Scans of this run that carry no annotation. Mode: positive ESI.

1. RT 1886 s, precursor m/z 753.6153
INTENSE: 184.0731	185.0764
MODERATE: 186.0777

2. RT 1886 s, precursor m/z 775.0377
INTENSE: 315.3082	314.3050	184.0727
MODERATE: 467.8715	383.7786	509.9203	541.9083	425.8253	513.8435	577.9351	714.9712	355.7846	398.7682	440.8117	146.9816	590.9395	382.7812	399.7780

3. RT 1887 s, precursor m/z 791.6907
INTENSE: 184.0731
MODERATE: 185.0764	186.0775	314.3060
FAINT: 86.0961

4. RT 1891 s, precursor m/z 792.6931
INTENSE: 184.0729
MODERATE: 185.0762	264.2682	186.0774	262.2525	493.3872
FAINT: 86.0963

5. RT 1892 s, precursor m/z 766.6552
INTENSE: 184.0731
MODERATE: 264.2688	493.3912	467.3753	577.5215
FAINT: 109.1009	86.0961

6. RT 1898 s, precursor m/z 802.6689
INTENSE: 184.0731	621.4841
MODERATE: 185.0764	146.9815	186.0775	86.0963	745.4749

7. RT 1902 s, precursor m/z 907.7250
INTENSE: 184.0730	185.0764
MODERATE: 186.0775	86.0963

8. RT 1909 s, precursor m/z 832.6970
INTENSE: 184.0732	649.5181
MODERATE: 146.9815	86.0962	773.5125	185.0764

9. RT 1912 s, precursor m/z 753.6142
INTENSE: 184.0732	185.0765
MODERATE: 186.0777
FAINT: 86.0962

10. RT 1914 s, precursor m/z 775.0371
INTENSE: 315.3085	314.3053	184.0729
MODERATE: 509.9186	383.7792	513.8369
FAINT: 392.3568

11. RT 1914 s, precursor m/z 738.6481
INTENSE: 184.0731
MODERATE: 185.0765

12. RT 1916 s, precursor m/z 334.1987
INTENSE: 334.1987	181.5856
MODERATE: 181.5652	95.0863	135.2352	285.4885	54.2268	214.1917	160.4809	114.2720	79.1984	91.5606	56.7951

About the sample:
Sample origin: Homo sapiens
Acquired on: Orbitrap Eclipse
Preparation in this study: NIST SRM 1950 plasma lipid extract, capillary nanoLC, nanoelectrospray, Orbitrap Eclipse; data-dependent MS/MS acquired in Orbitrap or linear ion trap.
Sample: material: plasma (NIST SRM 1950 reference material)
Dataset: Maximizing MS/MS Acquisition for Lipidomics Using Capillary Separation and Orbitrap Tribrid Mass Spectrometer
